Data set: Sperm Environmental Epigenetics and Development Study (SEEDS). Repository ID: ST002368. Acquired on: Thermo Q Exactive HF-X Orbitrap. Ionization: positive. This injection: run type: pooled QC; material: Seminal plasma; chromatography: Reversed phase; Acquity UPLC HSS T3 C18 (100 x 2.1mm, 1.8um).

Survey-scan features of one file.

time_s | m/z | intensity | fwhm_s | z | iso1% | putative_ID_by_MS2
82 | 335.098 | 1.9e8 | 5 | 1 | 9 |
82 | 306.100 | 6.5e7 | 6 | - | - |
82 | 232.052 | 4.3e7 | 5 | - | - |
82 | 84.044 | 3.8e7 | 7 | 1 | 4 |
82 | 236.061 | 3.7e7 | 6 | 1 | 26 |
82 | 111.011 | 3.1e7 | 6 | - | - | C2H7O3S+
85 | 130.050 | 4.0e8 | 9 | 1 | 6 | C5H8NO3+
85 | 152.032 | 5.5e7 | 9 | 1 | 5 |
85 | 308.146 | 5.4e7 | 7 | 2 | 25 |
87 | 139.003 | 1.1e8 | 5 | 1 | 6 | C6H3O4+
87 | 197.006 | 5.8e7 | 5 | - | - |
87 | 157.013 | 4.8e7 | 5 | 1 | 6 | C6H5O5+
87 | 111.008 | 3.1e7 | 5 | - | - | C5H3O3+
90 | 310.140 | 1.2e9 | 4 | 1 | 15 | C14H20N3O5+
90 | 259.104 | 1.0e8 | 5 | - | - | Acadesine, C9H14N4O5 [M+H]+
90 | 260.197 | 7.9e7 | 4 | - | - | C12H26N3O3+
90 | 217.118 | 5.9e7 | 16 | - | - | H-thr-pro-oh, C9H16N2O4 [M+H]+
93 | 248.149 | 1.8e8 | 3 | - | - | CAR 4:0;O, C11H21NO5 [M+H]+
94 | 182.081 | 8.9e9 | 6 | 1 | 10 |
94 | 136.076 | 1.9e9 | 4 | 1 | 9 | C8H10NO+
94 | 165.055 | 1.6e9 | 6 | 1 | 10 |
94 | 123.044 | 8.6e8 | 4 | 1 | 8 |
94 | 119.049 | 4.4e8 | 4 | 1 | 9 | C8H7O+
94 | 147.044 | 3.8e8 | 4 | 1 | 10 | C9H7O2+
94 | 91.054 | 2.3e8 | 4 | 1 | 6 |
94 | 95.049 | 1.7e8 | 4 | 1 | 7 |
94 | 121.065 | 7.9e7 | 4 | 1 | 7 | C8H9O+
94 | 363.155 | 6.0e7 | 4 | 1 | 16 | C18H23N2O6+
94 | 137.060 | 4.0e7 | 6 | 1 | 8 |
94 | 183.078 | 2.9e7 | 6 | 1 | 11 |
94 | 103.054 | 2.8e7 | 6 | 1 | 10 |
94 | 107.049 | 2.8e7 | 6 | 1 | 7 |
102 | 365.167 | 8.0e7 | 8 | 2 | 27 |
103 | 267.059 | 4.4e8 | 6 | 1 | 10 |
103 | 245.077 | 3.5e8 | 5 | 1 | 10 |
103 | 114.038 | 7.5e7 | 4 | - | - |
103 | 443.207 | 2.9e7 | 5 | 2 | 41 |
104 | 288.203 | 3.0e8 | 5 | 1 | 13 |
105 | 132.102 | 6.7e9 | 3 | 1 | 7 |
105 | 86.097 | 1.8e9 | 3 | 1 | 0 |
